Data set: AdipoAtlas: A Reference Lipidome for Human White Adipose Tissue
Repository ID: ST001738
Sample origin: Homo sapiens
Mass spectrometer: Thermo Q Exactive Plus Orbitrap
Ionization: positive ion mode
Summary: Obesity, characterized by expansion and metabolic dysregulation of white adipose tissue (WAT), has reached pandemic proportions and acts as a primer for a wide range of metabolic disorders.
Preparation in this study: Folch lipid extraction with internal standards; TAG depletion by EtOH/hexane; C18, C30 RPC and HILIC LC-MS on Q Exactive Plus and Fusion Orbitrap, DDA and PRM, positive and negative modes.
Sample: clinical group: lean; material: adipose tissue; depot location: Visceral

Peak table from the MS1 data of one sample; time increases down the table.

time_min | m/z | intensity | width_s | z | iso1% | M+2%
8.67 | 308.295 | 7.1e5 | 9 | 1 | 23 | -
8.68 | 114.092 | 1.1e6 | 3 | - | - | -
8.69 | 670.510 | 6.7e5 | 9 | 1 | 35 | -
8.70 | 506.457 | 3.4e6 | 10 | 1 | 36 | 6
8.71 | 125.986 | 1.2e6 | 13 | - | - | -
8.73 | 226.951 | 1.7e6 | 6 | - | - | -
8.74 | 141.000 | 3.4e6 | 39 | - | - | -
8.74 | 214.095 | 8.6e5 | 9 | - | - | -
8.74 | 114.092 | 1.1e6 | 3 | - | - | -
8.75 | 220.934 | 8.2e5 | 7 | - | - | -
8.75 | 758.483 | 8.0e5 | 8 | - | - | -
8.77 | 386.326 | 2.9e6 | 9 | 1 | 21 | 2
8.77 | 214.084 | 1.1e6 | 13 | - | - | -
8.78 | 114.092 | 1.1e6 | 4 | - | - | -
8.79 | 214.095 | 8.7e5 | 9 | - | - | -
8.79 | 626.484 | 7.1e5 | 8 | 1 | 38 | 8
8.81 | 226.951 | 1.8e6 | 6 | - | - | -
8.83 | 100.076 | 5.9e6 | 16 | - | - | -
8.83 | 357.300 | 1.8e6 | 9 | 1 | 27 | -
8.83 | 395.256 | 1.6e6 | 12 | 1 | 27 | 8
8.83 | 374.326 | 1.3e6 | 9 | 1 | 30 | -
8.84 | 102.092 | 2.9e6 | 12 | - | - | -
8.84 | 104.107 | 1.8e6 | 6 | - | - | -
8.87 | 149.023 | 1.3e6 | 11 | - | - | -
8.91 | 582.457 | 8.8e5 | 9 | 1 | 46 | -
8.92 | 100.076 | 5.9e6 | 4 | - | - | -
8.93 | 141.000 | 3.7e6 | 5 | - | - | -
8.93 | 125.986 | 1.2e6 | 4 | - | - | -
8.93 | 214.084 | 1.1e6 | 15 | - | - | -
8.94 | 102.092 | 3.2e6 | 13 | - | - | -
8.95 | 114.092 | 1.1e6 | 10 | - | - | -
8.96 | 220.934 | 1.0e6 | 9 | - | - | -
8.97 | 100.076 | 6.2e6 | 10 | - | - | -
8.98 | 214.095 | 1.0e6 | 10 | - | - | -
9.00 | 159.011 | 9.8e5 | 227 | - | - | -
9.00 | 538.431 | 1.4e6 | 9 | 1 | 31 | -
9.02 | 141.000 | 3.4e6 | 7 | - | - | -
9.03 | 118.065 | 2.2e6 | 10 | - | - | -
9.03 | 226.951 | 1.9e6 | 25 | - | - | -
9.03 | 220.934 | 1.0e6 | 4 | - | - | -
9.03 | 540.426 | 8.0e5 | 10 | 1 | 34 | -
9.03 | 164.921 | 7.6e5 | 85 | - | - | -
9.06 | 494.405 | 2.0e6 | 9 | - | - | -
9.06 | 219.174 | 1.2e6 | 13 | 1 | 16 | -
9.06 | 540.439 | 9.1e5 | 9 | 1 | 34 | -
9.07 | 125.986 | 1.2e6 | 7 | - | - | -
9.07 | 164.013 | 6.7e5 | 129 | - | - | -
9.10 | 141.000 | 3.6e6 | 3 | - | - | -
9.10 | 105.954 | 6.3e5 | 98 | - | - | -
9.11 | 159.030 | 7.6e5 | 35 | - | - | -
9.12 | 114.092 | 1.2e6 | 12 | - | - | -
9.13 | 125.986 | 1.2e6 | 7 | - | - | -
9.14 | 102.092 | 3.2e6 | 7 | - | - | -
9.17 | 363.250 | 2.8e6 | 8 | - | - | -
9.19 | 341.269 | 3.3e6 | 9 | 1 | 23 | 2
9.19 | 117.019 | 1.2e6 | 8 | 1 | 7 | -
9.19 | 229.143 | 9.4e5 | 9 | 1 | 14 | -
9.19 | 450.379 | 2.3e6 | 9 | 1 | 25 | 4
9.21 | 118.065 | 2.1e6 | 3 | - | - | -
9.22 | 125.986 | 1.1e6 | 4 | - | - | -
9.23 | 103.956 | 1.4e6 | 39 | - | - | -
9.24 | 141.000 | 3.5e6 | 10 | - | - | -
9.24 | 118.065 | 2.4e6 | 8 | - | - | -
9.24 | 214.085 | 1.1e6 | 23 | - | - | -
9.25 | 159.030 | 7.1e5 | 11 | 1 | 7 | -
9.26 | 149.023 | 1.4e6 | 9 | - | - | -
9.26 | 214.095 | 1.0e6 | 17 | 1 | 10 | -
9.26 | 121.966 | 7.6e5 | 483 | - | - | -
9.27 | 468.441 | 7.9e5 | 10 | - | - | -
9.28 | 520.421 | 7.1e5 | 9 | 1 | 37 | -
9.29 | 102.092 | 2.7e6 | 3 | - | - | -
9.30 | 125.986 | 1.3e6 | 51 | - | - | -
9.30 | 382.380 | 1.1e6 | 6 | - | - | -
9.30 | 213.185 | 8.8e5 | 4 | - | - | -
9.31 | 420.324 | 4.4e6 | 11 | 1 | 32 | 7
9.31 | 334.310 | 2.3e6 | 10 | 1 | 25 | -
9.31 | 389.326 | 6.8e5 | 7 | - | - | -
9.32 | 102.092 | 2.6e6 | 3 | - | - | -
9.32 | 785.710 | 3.5e6 | 7 | 1 | 61 | 16
9.32 | 763.728 | 6.9e5 | 7 | 1 | 64 | 14
9.32 | 407.355 | 6.3e5 | 8 | - | - | -
9.33 | 228.196 | 1.8e6 | 10 | 1 | 16 | -
9.33 | 266.284 | 1.6e6 | 9 | 1 | 24 | -
9.33 | 364.357 | 1.3e6 | 8 | 1 | 26 | -
9.34 | 114.092 | 1.1e6 | 9 | - | - | -
9.34 | 374.326 | 1.0e6 | 9 | 1 | 23 | -
9.35 | 213.185 | 8.2e5 | 5 | 1 | 20 | -
9.35 | 408.308 | 7.2e5 | 8 | 1 | 29 | -
9.36 | 149.023 | 1.2e6 | 4 | - | - | -
9.36 | 476.394 | 8.6e5 | 8 | 1 | 29 | -
9.38 | 102.092 | 2.6e6 | 3 | - | - | -
9.38 | 214.084 | 9.9e5 | 10 | - | - | -
9.40 | 118.065 | 2.2e6 | 15 | - | - | -
9.43 | 149.023 | 1.3e6 | 4 | - | - | -
9.43 | 214.095 | 1.0e6 | 15 | - | - | -
9.43 | 446.376 | 9.2e5 | 11 | - | - | -
9.43 | 464.410 | 6.6e5 | 8 | 1 | 35 | -
9.44 | 664.115 | 7.2e5 | 12 | - | - | -
9.45 | 468.357 | 2.1e6 | 11 | - | - | -
9.45 | 345.300 | 1.2e6 | 8 | 1 | 21 | 14
9.46 | 141.000 | 3.5e6 | 4 | - | - | -
9.46 | 469.366 | 2.6e6 | 9 | 1 | 34 | -
9.46 | 149.023 | 1.3e6 | 2 | - | - | -
9.47 | 485.339 | 1.7e6 | 9 | 1 | 33 | 9
9.47 | 459.344 | 1.6e6 | 13 | - | - | -
9.47 | 367.282 | 1.4e6 | 8 | 1 | 22 | -
9.47 | 220.934 | 9.8e5 | 13 | - | - | -
9.48 | 362.326 | 8.8e5 | 10 | 1 | 23 | -
9.48 | 663.781 | 6.3e5 | 15 | 1 | 38 | -
9.49 | 103.956 | 1.4e6 | 12 | - | - | -
9.49 | 214.084 | 1.0e6 | 13 | - | - | -
9.50 | 102.092 | 3.3e6 | 7 | - | - | -
9.51 | 649.105 | 1.0e6 | 14 | 3 | 95 | -
9.51 | 432.368 | 6.9e5 | 10 | 1 | 15 | -
9.54 | 473.360 | 6.4e5 | 9 | - | - | -
9.55 | 214.095 | 8.5e5 | 8 | - | - | -
9.55 | 223.133 | 7.9e5 | 9 | 1 | 16 | -
9.57 | 114.092 | 1.3e6 | 45 | - | - | -
9.57 | 164.921 | 7.7e5 | 45 | - | - | -
9.57 | 100.076 | 5.8e6 | 6 | 1 | 10 | -
9.57 | 220.935 | 1.0e6 | 9 | 1 | 6 | -
9.58 | 102.092 | 2.6e6 | 5 | - | - | -
9.58 | 270.279 | 1.4e6 | 9 | - | - | -
9.58 | 634.430 | 1.3e6 | 13 | 3 | 92 | -
9.60 | 141.000 | 3.6e6 | 12 | - | - | -
9.60 | 214.084 | 1.0e6 | 15 | - | - | -
9.60 | 214.085 | 9.2e5 | 5 | - | - | -
9.62 | 226.951 | 2.1e6 | 18 | - | - | -
9.62 | 216.923 | 7.0e5 | 87 | - | - | -
9.63 | 118.065 | 2.2e6 | 6 | - | - | -
9.63 | 379.318 | 8.8e5 | 9 | 1 | 24 | -
9.64 | 619.755 | 1.8e6 | 13 | - | - | -
9.64 | 149.023 | 1.5e6 | 13 | - | - | -
9.64 | 284.295 | 5.0e6 | 15 | 1 | 18 | -
9.64 | 620.423 | 9.1e5 | 13 | - | - | -
9.66 | 620.089 | 1.7e6 | 13 | 1 | 10 | -
9.68 | 288.922 | 1.5e6 | 81 | - | - | -
9.70 | 310.310 | 9.2e5 | 19 | 1 | 25 | -
9.71 | 605.079 | 2.0e6 | 13 | 3 | 95 | -
9.74 | 226.951 | 1.8e6 | 2 | - | - | -
9.74 | 214.084 | 1.1e6 | 8 | - | - | -
9.74 | 220.934 | 8.7e5 | 11 | - | - | -
9.75 | 591.073 | 1.1e6 | 14 | - | - | -
9.76 | 102.092 | 2.6e6 | 10 | - | - | -
9.78 | 590.404 | 1.8e6 | 15 | 3 | 100 | -
9.78 | 877.090 | 6.9e5 | 11 | - | - | -
9.79 | 100.076 | 6.0e6 | 13 | - | - | -
9.79 | 102.092 | 2.9e6 | 6 | - | - | -
9.79 | 328.321 | 1.3e6 | 10 | - | - | -
9.80 | 149.023 | 1.4e6 | 10 | - | - | -
9.80 | 214.085 | 9.3e5 | 5 | - | - | -
9.81 | 876.588 | 6.5e5 | 14 | - | - | -
9.82 | 503.371 | 6.7e5 | 18 | - | - | -
9.83 | 402.345 | 1.7e6 | 9 | 1 | 16 | -
9.84 | 453.295 | 7.2e5 | 9 | 1 | 30 | -
9.85 | 401.341 | 6.1e6 | 9 | - | - | -
9.85 | 575.729 | 1.6e6 | 16 | 3 | 92 | -
9.85 | 431.313 | 1.5e6 | 9 | - | - | -
9.85 | 854.575 | 9.6e5 | 16 | 2 | 97 | -
9.85 | 167.013 | 6.6e5 | 156 | - | - | -
9.86 | 436.400 | 7.3e5 | 9 | 1 | 30 | -
9.87 | 576.397 | 8.0e5 | 14 | 3 | 55 | -
9.88 | 561.053 | 1.1e6 | 15 | 1 | 22 | -
9.89 | 141.000 | 3.9e6 | 30 | - | - | -
9.89 | 214.095 | 1.0e6 | 22 | 1 | 9 | -
9.90 | 561.388 | 1.1e6 | 14 | 3 | 55 | -
9.93 | 226.951 | 1.8e6 | 20 | - | - | -
9.94 | 832.562 | 1.6e6 | 14 | 2 | 94 | -
9.94 | 220.934 | 8.4e5 | 12 | - | - | -
9.94 | 164.013 | 7.4e5 | 36 | - | - | -
9.98 | 810.549 | 2.0e6 | 16 | 2 | 91 | -
9.99 | 339.287 | 1.4e6 | 8 | 1 | 20 | -
10.01 | 102.092 | 2.9e6 | 10 | - | - | -
10.05 | 159.011 | 1.0e6 | 48 | - | - | -
10.05 | 365.302 | 1.0e6 | 9 | - | - | -
10.07 | 103.956 | 1.5e6 | 26 | - | - | -
10.07 | 789.539 | 9.4e5 | 15 | - | - | -
10.09 | 789.037 | 2.0e6 | 15 | 1 | 20 | -
10.09 | 579.377 | 7.4e5 | 8 | 1 | 36 | -
10.10 | 214.084 | 9.6e5 | 16 | - | - | -
10.13 | 102.092 | 2.7e6 | 6 | - | - | -
10.13 | 283.205 | 8.3e5 | 6 | 2 | 35 | -
10.13 | 567.410 | 7.1e5 | 9 | - | - | -
10.13 | 214.094 | 6.7e5 | 7 | - | - | -
10.14 | 125.986 | 1.3e6 | 3 | - | - | -
10.15 | 482.360 | 4.4e6 | 12 | 1 | 29 | 8
10.15 | 909.783 | 4.2e6 | 7 | 1 | 55 | 17
10.15 | 766.523 | 2.3e6 | 14 | 2 | 86 | -
10.15 | 788.536 | 2.1e6 | 16 | - | - | -
10.15 | 534.374 | 1.5e6 | 9 | 1 | 30 | 6
10.17 | 118.065 | 2.3e6 | 45 | - | - | -
10.18 | 214.084 | 1.1e6 | 13 | - | - | -
10.19 | 193.086 | 1.8e6 | 5 | - | - | -
10.19 | 767.526 | 9.3e5 | 14 | 1 | 19 | -
10.20 | 433.331 | 5.1e6 | 8 | 1 | 27 | 5
10.20 | 114.092 | 1.1e6 | 4 | - | - | -
10.20 | 450.358 | 8.0e5 | 8 | 1 | 29 | -
10.21 | 141.000 | 3.7e6 | 4 | - | - | -
10.22 | 193.086 | 1.9e6 | 4 | 1 | 13 | 5
10.22 | 745.513 | 7.8e5 | 15 | - | - | -
10.23 | 501.355 | 2.8e6 | 11 | 1 | 32 | 5
10.23 | 400.378 | 1.2e6 | 9 | - | - | -
10.24 | 105.954 | 6.3e5 | 4 | - | - | -
10.25 | 159.011 | 1.1e6 | 11 | - | - | -
10.25 | 214.084 | 9.3e5 | 10 | - | - | -
10.26 | 744.510 | 2.1e6 | 14 | 2 | 89 | -
10.26 | 103.956 | 1.4e6 | 29 | - | - | -
10.26 | 392.373 | 8.4e5 | 10 | 1 | 28 | -
10.26 | 332.292 | 6.4e5 | 7 | - | - | -
10.27 | 422.360 | 7.9e5 | 7 | - | - | -
10.27 | 114.092 | 1.3e6 | 5 | - | - | -
10.27 | 396.383 | 8.2e5 | 10 | 1 | 29 | -
10.28 | 158.154 | 7.0e5 | 113 | - | - | -
10.29 | 722.998 | 1.2e6 | 17 | - | - | -
10.30 | 279.159 | 1.8e6 | 13 | - | - | -
10.30 | 551.425 | 8.7e5 | 9 | 1 | 51 | 8
10.30 | 164.013 | 7.4e5 | 15 | 1 | 9 | -
10.31 | 436.342 | 7.1e5 | 9 | - | - | -
10.33 | 722.497 | 1.6e6 | 18 | - | - | -
10.34 | 214.095 | 9.9e5 | 30 | - | - | -
10.34 | 125.986 | 1.2e6 | 16 | - | - | -
10.34 | 579.377 | 7.3e5 | 9 | - | - | -
10.35 | 429.240 | 2.5e6 | 8 | 1 | 28 | 3
10.37 | 102.092 | 3.3e6 | 20 | - | - | -
10.37 | 549.409 | 3.0e6 | 8 | 1 | 44 | 9
10.37 | 567.420 | 1.9e6 | 8 | 1 | 44 | 10
10.37 | 114.092 | 1.2e6 | 5 | - | - | -
10.38 | 700.985 | 1.1e6 | 17 | 1 | 18 | -
10.38 | 723.500 | 6.9e5 | 16 | - | - | -
10.39 | 141.000 | 3.5e6 | 5 | - | - | -
10.39 | 220.934 | 1.0e6 | 9 | - | - | -
10.40 | 226.951 | 2.1e6 | 6 | - | - | -
10.40 | 214.084 | 1.0e6 | 15 | - | - | -
10.43 | 529.361 | 1.5e6 | 9 | 1 | 32 | 7
10.43 | 700.484 | 1.4e6 | 15 | 1 | 38 | -
10.43 | 565.404 | 1.2e6 | 10 | 1 | 48 | -
10.45 | 141.000 | 3.6e6 | 4 | - | - | -
10.46 | 226.951 | 2.2e6 | 3 | - | - | -
10.46 | 220.934 | 9.5e5 | 3 | - | - | -
10.48 | 141.000 | 3.3e6 | 3 | - | - | -
10.50 | 226.951 | 2.1e6 | 5 | - | - | -
10.50 | 678.471 | 1.1e6 | 18 | 1 | 37 | -
10.52 | 102.092 | 3.3e6 | 6 | - | - | -
10.53 | 114.092 | 1.1e6 | 7 | - | - | -
10.53 | 678.972 | 8.0e5 | 17 | - | - | -
10.54 | 159.011 | 1.1e6 | 17 | - | - | -
10.56 | 401.341 | 1.2e6 | 9 | 1 | 30 | 5
10.56 | 159.030 | 8.1e5 | 36 | - | - | -
10.56 | 409.271 | 6.3e5 | 9 | - | - | -
10.57 | 393.297 | 3.2e6 | 11 | 1 | 23 | -
10.57 | 656.458 | 7.6e5 | 17 | 1 | 33 | -
10.58 | 388.342 | 1.4e6 | 11 | 1 | 24 | -
10.58 | 114.092 | 1.2e6 | 10 | - | - | -
10.58 | 214.094 | 9.1e5 | 6 | - | - | -
10.58 | 397.331 | 6.2e5 | 10 | - | - | -
10.61 | 419.313 | 6.8e5 | 11 | 1 | 24 | -
10.62 | 149.023 | 1.7e6 | 4 | - | - | -
10.63 | 141.000 | 3.6e6 | 10 | - | - | -
10.63 | 118.065 | 2.3e6 | 30 | - | - | -
10.63 | 214.095 | 1.0e6 | 22 | - | - | -
10.66 | 374.282 | 1.4e6 | 10 | 1 | 24 | 8
10.66 | 319.299 | 8.9e5 | 9 | 1 | 21 | -
10.67 | 358.308 | 4.1e6 | 9 | 1 | 23 | 3
10.68 | 149.023 | 1.7e6 | 4 | - | - | -
10.68 | 214.084 | 1.1e6 | 11 | - | - | -
10.72 | 141.000 | 3.8e6 | 10 | - | - | -
10.72 | 149.023 | 1.6e6 | 5 | - | - | -
10.72 | 214.084 | 1.1e6 | 5 | - | - | -
10.74 | 555.377 | 2.3e6 | 9 | 1 | 30 | 7
10.77 | 342.337 | 1.5e6 | 9 | 1 | 22 | -
10.77 | 325.310 | 1.5e6 | 9 | 1 | 26 | -
10.79 | 102.092 | 3.3e6 | 18 | - | - | -
10.79 | 629.392 | 1.1e6 | 8 | 1 | 39 | 10
10.79 | 350.305 | 7.2e5 | 10 | - | - | -
10.82 | 381.297 | 4.6e6 | 10 | 1 | 22 | -
10.83 | 125.986 | 1.1e6 | 15 | - | - | -
10.85 | 423.347 | 1.1e6 | 9 | - | - | -
10.86 | 348.347 | 1.1e6 | 10 | 1 | 23 | -
10.86 | 214.084 | 9.8e5 | 6 | - | - | -
10.87 | 114.092 | 1.2e6 | 11 | - | - | -
10.87 | 331.321 | 6.2e5 | 10 | 1 | 18 | -
10.89 | 658.784 | 7.6e5 | 15 | - | - | -
10.90 | 603.426 | 8.0e5 | 8 | 2 | 56 | -
10.91 | 103.956 | 1.4e6 | 51 | - | - | -
10.91 | 214.085 | 1.1e6 | 12 | - | - | -
10.92 | 149.023 | 1.6e6 | 13 | - | - | -
10.93 | 214.085 | 1.1e6 | 12 | - | - | -
10.94 | 658.449 | 6.6e5 | 16 | 1 | 32 | -
10.96 | 338.342 | 8.6e5 | 11 | - | - | -
10.97 | 114.092 | 1.2e6 | 7 | - | - | -
10.97 | 643.774 | 9.5e5 | 15 | 3 | 97 | -
10.99 | 226.951 | 2.3e6 | 29 | - | - | -
11.00 | 214.095 | 9.7e5 | 12 | - | - | -
11.01 | 118.065 | 2.2e6 | 11 | - | - | -
11.01 | 629.433 | 1.4e6 | 13 | - | - | -
11.02 | 102.092 | 2.7e6 | 3 | - | - | -
11.02 | 581.413 | 9.2e5 | 8 | - | - | -
11.04 | 149.023 | 1.6e6 | 4 | - | - | -
11.04 | 581.915 | 6.5e5 | 7 | - | - | -
11.05 | 226.951 | 2.3e6 | 3 | - | - | -
11.05 | 605.392 | 7.9e5 | 8 | 1 | 29 | -
11.05 | 629.767 | 7.1e5 | 16 | - | - | -
11.08 | 629.098 | 1.2e6 | 15 | - | - | -
11.09 | 220.934 | 1.0e6 | 27 | - | - | -
11.10 | 615.092 | 9.0e5 | 13 | - | - | -
11.10 | 614.423 | 1.3e6 | 15 | 1 | 27 | -
11.13 | 226.951 | 2.3e6 | 5 | - | - | -
11.14 | 614.757 | 1.4e6 | 15 | - | - | -
11.15 | 542.432 | 1.5e6 | 11 | 1 | 43 | -
11.17 | 600.417 | 7.9e5 | 16 | - | - | -
11.17 | 559.400 | 1.1e6 | 8 | 2 | 66 | -
11.17 | 485.360 | 6.5e5 | 12 | - | - | -
11.18 | 599.748 | 1.6e6 | 15 | 3 | 105 | -
11.18 | 214.085 | 1.1e6 | 10 | - | - | -
11.18 | 105.954 | 6.8e5 | 69 | - | - | -
11.19 | 141.000 | 3.9e6 | 9 | - | - | -
11.19 | 226.951 | 2.3e6 | 5 | - | - | -
11.20 | 603.374 | 3.2e6 | 9 | 1 | 35 | 7
11.20 | 463.378 | 2.7e6 | 11 | 1 | 32 | 6
11.20 | 114.092 | 1.2e6 | 16 | - | - | -
11.20 | 159.011 | 1.2e6 | 41 | - | - | -
11.20 | 619.348 | 8.1e5 | 9 | 1 | 41 | -
11.21 | 220.934 | 1.1e6 | 7 | - | - | -
11.22 | 214.085 | 9.3e5 | 9 | - | - | -
11.22 | 214.095 | 8.7e5 | 18 | 1 | 8 | -
11.23 | 585.741 | 6.8e5 | 16 | - | - | -
11.23 | 102.092 | 3.2e6 | 18 | - | - | -
11.26 | 141.000 | 3.9e6 | 4 | - | - | -
11.26 | 214.084 | 1.2e6 | 7 | - | - | -
11.26 | 869.093 | 7.2e5 | 16 | 1 | 23 | -
11.27 | 324.326 | 1.2e6 | 11 | 1 | 23 | -
11.28 | 585.072 | 1.2e6 | 16 | 3 | 91 | -
11.29 | 149.023 | 1.8e6 | 4 | - | - | -
11.30 | 868.591 | 7.2e5 | 16 | 1 | 61 | -
11.30 | 537.387 | 1.1e6 | 9 | 2 | 62 | -
11.33 | 214.084 | 1.1e6 | 9 | - | - | -
11.34 | 149.023 | 1.6e6 | 3 | - | - | -
11.34 | 846.578 | 1.2e6 | 15 | - | - | -
11.34 | 570.731 | 7.8e5 | 17 | - | - | -
11.36 | 102.092 | 2.5e6 | 2 | - | - | -
11.36 | 847.080 | 1.1e6 | 15 | 2 | 53 | -
11.36 | 164.921 | 8.2e5 | 75 | - | - | -
11.37 | 125.986 | 1.1e6 | 52 | - | - | -
11.37 | 570.397 | 8.1e5 | 17 | - | - | -
11.40 | 226.951 | 2.5e6 | 23 | - | - | -
11.42 | 102.092 | 3.1e6 | 7 | - | - | -
11.42 | 149.023 | 1.5e6 | 7 | - | - | -
11.43 | 118.065 | 2.2e6 | 42 | - | - | -
11.43 | 825.067 | 1.2e6 | 18 | 2 | 57 | -
11.44 | 114.092 | 1.2e6 | 6 | - | - | -
11.47 | 515.374 | 8.1e5 | 9 | 2 | 61 | -
11.47 | 105.954 | 6.9e5 | 17 | - | - | -
11.48 | 141.000 | 3.8e6 | 12 | - | - | -
11.48 | 214.084 | 1.0e6 | 7 | - | - | -
11.49 | 100.076 | 6.1e6 | 4 | - | - | -
11.49 | 149.023 | 1.5e6 | 2 | - | - | -
11.49 | 824.565 | 1.2e6 | 18 | - | - | -
11.49 | 220.935 | 1.1e6 | 17 | - | - | -
11.49 | 219.174 | 7.1e5 | 11 | 1 | 20 | -
11.49 | 517.390 | 6.9e5 | 8 | 2 | 53 | -
11.50 | 214.085 | 1.4e6 | 10 | - | - | -
11.51 | 214.095 | 1.0e6 | 7 | - | - | -
11.54 | 102.092 | 3.0e6 | 3 | - | - | -
11.54 | 149.023 | 1.5e6 | 7 | - | - | -
11.54 | 803.053 | 1.3e6 | 16 | 2 | 61 | -
11.54 | 114.092 | 1.2e6 | 9 | - | - | -
11.56 | 102.092 | 3.0e6 | 3 | - | - | -
11.58 | 802.552 | 1.6e6 | 15 | - | - | -
11.58 | 164.921 | 8.2e5 | 15 | - | - | -
11.58 | 356.909 | 6.6e5 | 109 | - | - | -
11.59 | 781.542 | 7.1e5 | 13 | - | - | -
11.62 | 780.539 | 1.8e6 | 15 | 2 | 72 | -
11.62 | 549.409 | 1.3e6 | 10 | - | - | -
11.63 | 102.092 | 3.2e6 | 4 | - | - | -
11.64 | 114.092 | 1.2e6 | 5 | - | - | -
11.67 | 288.922 | 1.8e6 | 110 | - | - | -
11.68 | 102.092 | 3.0e6 | 3 | - | - | -
11.68 | 758.526 | 1.3e6 | 18 | - | - | -
11.68 | 214.095 | 1.0e6 | 25 | 1 | 9 | -
11.68 | 441.297 | 1.0e6 | 20 | - | - | -
11.70 | 226.951 | 2.4e6 | 5 | - | - | -
11.70 | 103.956 | 1.4e6 | 52 | - | - | -
11.70 | 159.030 | 7.3e5 | 9 | - | - | -
11.71 | 141.000 | 3.7e6 | 5 | - | - | -
11.71 | 759.027 | 1.2e6 | 15 | - | - | -
11.72 | 220.934 | 1.0e6 | 19 | 1 | 7 | -
11.73 | 226.951 | 2.4e6 | 6 | - | - | -
11.74 | 215.089 | 1.2e6 | 425 | - | - | -
11.74 | 502.344 | 7.6e5 | 8 | - | - | -
11.74 | 759.529 | 7.4e5 | 13 | - | - | -
11.74 | 298.310 | 1.1e6 | 9 | 1 | 23 | -
11.75 | 149.023 | 1.7e6 | 7 | - | - | -
11.75 | 391.288 | 6.6e5 | 8 | - | - | -
11.80 | 466.366 | 4.1e6 | 12 | - | - | -
11.80 | 312.326 | 2.5e6 | 12 | 1 | 21 | -
11.80 | 736.512 | 1.4e6 | 11 | 2 | 78 | -
11.80 | 223.133 | 8.6e5 | 8 | - | - | -
11.80 | 497.258 | 7.5e5 | 9 | 1 | 30 | 12
11.81 | 102.092 | 3.5e6 | 9 | - | - | -
11.81 | 114.092 | 1.3e6 | 7 | - | - | -
